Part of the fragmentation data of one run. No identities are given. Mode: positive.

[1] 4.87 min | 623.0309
Mass:
123.041; 331.954; 351.962; 393.972; 413.978; 415.969; 455.988; 457.984; 475.995; 477.989; 540.006; 541.006; 558.018; 623.032
rel_int:
0.06; 0.06; 0.05; 0.17; 0.07; 0.11; 0.14; 0.05; 0.14; 0.26; 0.72; 0.11; 0.24; 1.00

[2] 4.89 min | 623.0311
Mass:
123.044; 331.955; 351.959; 353.959; 393.968; 413.975; 415.974; 455.987; 475.991; 477.989; 540.005; 541.011; 558.017; 623.031
rel_int:
0.05; 0.10; 0.06; 0.05; 0.11; 0.11; 0.07; 0.13; 0.14; 0.29; 0.75; 0.09; 0.32; 1.00

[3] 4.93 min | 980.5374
Mass:
199.109; 245.126; 320.162; 321.165; 334.175; 346.175; 360.194; 376.186; 445.243; 446.246; 502.271; 558.291; 638.386; 841.469
rel_int:
0.22; 0.22; 0.60; 0.32; 0.64; 0.70; 0.23; 0.43; 1.00; 0.28; 0.36; 0.33; 0.36; 0.27

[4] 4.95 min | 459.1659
Mass:
207.029; 221.045; 233.044; 249.076; 273.076; 291.087; 292.090
rel_int:
0.13; 0.06; 0.24; 0.05; 0.03; 1.00; 0.17

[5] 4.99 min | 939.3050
Mass:
123.042; 123.080; 292.090; 313.068; 314.072; 346.176; 445.243; 449.117; 481.148; 481.243; 482.151; 483.160; 483.223; 483.253
rel_int:
0.04; 0.05; 0.04; 1.00; 0.22; 0.07; 0.05; 0.04; 0.84; 0.04; 0.21; 0.05; 0.05; 0.05

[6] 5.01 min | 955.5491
Mass:
199.107; 277.155; 286.176; 346.176; 347.180; 360.191; 397.244; 445.245; 446.247; 468.283; 539.320; 542.299; 638.389; 841.486
rel_int:
0.20; 0.30; 0.85; 0.67; 0.17; 0.46; 0.26; 1.00; 0.32; 0.39; 0.15; 0.33; 0.32; 0.25

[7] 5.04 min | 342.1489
Mass:
109.063; 123.081; 135.117; 156.042; 205.086; 232.075; 233.083; 250.087; 251.093; 252.097; 324.138; 325.142; 340.136; 342.151
rel_int:
0.08; 0.09; 0.06; 0.06; 0.08; 1.00; 0.34; 0.74; 0.44; 0.08; 0.27; 0.07; 0.16; 0.10

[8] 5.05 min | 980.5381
Mass:
199.108; 334.177; 335.180; 346.177; 376.187; 397.246; 445.244; 446.249; 516.282; 558.293; 559.295; 624.373; 841.482; 842.488
rel_int:
0.13; 1.00; 0.21; 0.58; 0.42; 0.18; 0.78; 0.19; 0.28; 0.40; 0.19; 0.37; 0.19; 0.13

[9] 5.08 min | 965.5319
Mass:
199.108; 320.161; 321.164; 346.175; 360.192; 397.244; 445.245; 446.249; 457.245; 502.266; 542.299; 624.369; 756.429; 841.484
rel_int:
0.13; 1.00; 0.18; 0.49; 0.44; 0.16; 0.86; 0.22; 0.15; 0.32; 0.41; 0.34; 0.14; 0.22

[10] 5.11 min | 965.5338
Mass:
320.160; 346.175; 360.191; 397.246; 445.244; 446.248; 457.245; 502.266; 539.320; 542.297; 624.373; 625.377; 841.485; 842.485
rel_int:
1.00; 0.66; 0.46; 0.19; 0.89; 0.23; 0.13; 0.23; 0.14; 0.37; 0.33; 0.13; 0.23; 0.15

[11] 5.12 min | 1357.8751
Mass:
205.159; 245.189; 313.254; 411.361; 412.366; 439.358; 440.361; 455.353; 457.368; 458.370; 459.375; 517.389
rel_int:
0.04; 0.03; 0.03; 0.17; 0.06; 0.39; 0.12; 0.03; 1.00; 0.29; 0.07; 0.06

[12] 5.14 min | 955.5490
Mass:
199.108; 300.192; 346.176; 360.192; 397.245; 445.245; 446.248; 482.297; 542.298; 543.301; 624.372; 756.430; 841.482; 842.486
rel_int:
0.20; 0.89; 0.64; 0.62; 0.20; 1.00; 0.25; 0.29; 0.56; 0.18; 0.41; 0.15; 0.35; 0.16

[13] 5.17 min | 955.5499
Mass:
199.107; 277.155; 300.192; 346.176; 360.192; 397.248; 445.244; 446.248; 482.298; 539.319; 542.296; 624.370; 638.387; 841.482
rel_int:
0.21; 0.16; 0.76; 0.76; 0.35; 0.15; 1.00; 0.28; 0.18; 0.16; 0.25; 0.30; 0.16; 0.22

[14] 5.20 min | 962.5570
Mass:
199.107; 300.192; 334.176; 346.176; 347.180; 360.192; 397.245; 445.245; 446.248; 482.297; 528.282; 542.298; 638.387; 841.483
rel_int:
0.19; 0.70; 0.33; 0.81; 0.19; 0.43; 0.21; 1.00; 0.26; 0.19; 0.21; 0.36; 0.34; 0.28

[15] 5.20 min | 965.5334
Mass:
199.108; 300.192; 334.176; 346.176; 347.180; 360.192; 397.244; 445.245; 446.248; 528.281; 542.298; 624.371; 638.387; 841.483
rel_int:
0.22; 0.58; 0.42; 0.90; 0.19; 0.36; 0.24; 1.00; 0.30; 0.25; 0.30; 0.18; 0.26; 0.25

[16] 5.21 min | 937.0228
Mass:
199.108; 263.139; 264.142; 318.182; 346.176; 360.193; 397.246; 445.245; 446.249; 539.319; 542.298; 624.372; 625.375; 841.484
rel_int:
0.14; 1.00; 0.16; 0.08; 0.41; 0.20; 0.12; 0.61; 0.18; 0.12; 0.13; 0.33; 0.12; 0.11

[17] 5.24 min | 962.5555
Mass:
199.108; 277.154; 300.192; 346.176; 360.193; 397.242; 445.244; 446.247; 482.297; 539.320; 542.298; 638.387; 841.479; 842.484
rel_int:
0.17; 0.23; 0.74; 0.60; 0.44; 0.15; 1.00; 0.23; 0.24; 0.16; 0.35; 0.31; 0.24; 0.15

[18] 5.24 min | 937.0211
Mass:
99.042; 199.109; 263.138; 264.142; 318.181; 346.175; 347.178; 360.186; 397.249; 445.244; 539.311; 542.294; 624.371; 638.377
rel_int:
0.16; 0.26; 1.00; 0.14; 0.19; 0.66; 0.16; 0.24; 0.15; 0.72; 0.20; 0.18; 0.26; 0.18

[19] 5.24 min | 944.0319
Mass:
199.108; 263.139; 264.142; 346.176; 347.180; 360.192; 397.245; 445.245; 446.247; 539.319; 542.298; 638.388; 639.389; 841.483
rel_int:
0.12; 1.00; 0.17; 0.39; 0.08; 0.19; 0.10; 0.68; 0.18; 0.10; 0.11; 0.33; 0.11; 0.13

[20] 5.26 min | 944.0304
Mass:
199.108; 263.139; 264.143; 346.175; 347.178; 360.192; 397.245; 445.244; 446.247; 539.322; 542.297; 638.387; 639.392; 841.480
rel_int:
0.14; 1.00; 0.15; 0.42; 0.09; 0.20; 0.12; 0.69; 0.15; 0.09; 0.13; 0.33; 0.12; 0.10

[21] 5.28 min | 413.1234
Mass:
297.039; 298.045; 311.055; 323.055; 324.059; 381.097; 382.101; 383.103
rel_int:
0.07; 0.04; 0.06; 0.19; 0.04; 1.00; 0.23; 0.03

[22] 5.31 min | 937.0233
Mass:
199.106; 243.170; 277.155; 278.159; 346.176; 360.192; 397.245; 431.226; 445.246; 446.247; 528.283; 542.295; 624.372; 806.451
rel_int:
0.19; 0.19; 1.00; 0.19; 0.55; 0.21; 0.17; 0.33; 0.57; 0.19; 0.20; 0.16; 0.36; 0.16

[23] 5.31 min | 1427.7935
Mass:
157.086; 346.174; 397.249; 445.247; 446.249; 468.286; 540.421; 624.368; 756.435; 841.488; 842.496; 912.530; 913.528; 1068.600
rel_int:
0.10; 0.22; 0.10; 1.00; 0.11; 0.13; 0.13; 0.16; 0.10; 0.28; 0.12; 0.10; 0.11; 0.15

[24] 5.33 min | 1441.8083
Mass:
346.176; 397.245; 445.245; 446.248; 539.317; 638.386; 756.429; 841.483; 842.486; 912.519; 983.557; 984.560; 1082.627; 1083.628
rel_int:
0.31; 0.24; 1.00; 0.29; 0.11; 0.20; 0.23; 0.39; 0.18; 0.18; 0.19; 0.12; 0.44; 0.26

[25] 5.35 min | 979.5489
Mass:
199.108; 334.176; 335.180; 346.176; 360.192; 397.242; 445.245; 446.246; 516.281; 539.321; 542.298; 638.387; 639.390; 841.484
rel_int:
0.18; 1.00; 0.21; 0.55; 0.45; 0.19; 0.90; 0.24; 0.23; 0.15; 0.35; 0.37; 0.16; 0.18

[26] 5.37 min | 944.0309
Mass:
199.106; 277.154; 278.159; 346.177; 360.193; 397.244; 431.229; 445.245; 446.249; 459.259; 539.321; 542.294; 624.370; 638.388
rel_int:
0.13; 1.00; 0.18; 0.45; 0.26; 0.13; 0.28; 0.39; 0.13; 0.14; 0.11; 0.22; 0.11; 0.22

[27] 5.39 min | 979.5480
Mass:
199.107; 318.180; 334.175; 335.179; 346.176; 360.191; 397.245; 445.245; 446.250; 459.264; 516.280; 542.298; 638.387; 841.481
rel_int:
0.19; 0.16; 1.00; 0.27; 0.52; 0.57; 0.22; 0.91; 0.31; 0.17; 0.17; 0.31; 0.27; 0.19

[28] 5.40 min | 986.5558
Mass:
199.107; 334.176; 335.177; 346.175; 360.190; 411.262; 445.244; 446.250; 516.282; 542.298; 601.332; 652.402; 756.425; 855.502
rel_int:
0.16; 1.00; 0.18; 0.60; 0.37; 0.12; 0.82; 0.23; 0.21; 0.25; 0.14; 0.34; 0.14; 0.13

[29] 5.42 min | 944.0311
Mass:
199.108; 277.155; 278.158; 318.182; 346.177; 360.192; 397.244; 445.245; 446.247; 539.320; 542.298; 624.373; 625.376; 841.484
rel_int:
0.13; 1.00; 0.16; 0.09; 0.43; 0.23; 0.13; 0.57; 0.13; 0.09; 0.15; 0.27; 0.10; 0.12

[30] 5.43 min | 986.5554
Mass:
334.177; 335.177; 346.177; 360.193; 361.196; 397.247; 445.243; 457.243; 459.259; 516.282; 542.298; 638.386; 639.392; 855.502
rel_int:
1.00; 0.15; 0.29; 0.79; 0.17; 0.17; 0.44; 0.18; 0.56; 0.19; 0.23; 0.32; 0.17; 0.14

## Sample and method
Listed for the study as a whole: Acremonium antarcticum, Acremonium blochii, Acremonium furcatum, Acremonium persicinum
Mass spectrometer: impact HD
Preparation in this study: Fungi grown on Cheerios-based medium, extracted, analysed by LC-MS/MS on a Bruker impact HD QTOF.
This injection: method: LC-MS/MS, Bruker impact HD; medium: Cheerios-based medium
Dataset: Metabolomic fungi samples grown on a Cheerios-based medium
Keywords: Metabolomic, fungi, Microbes, Cheerios
Repository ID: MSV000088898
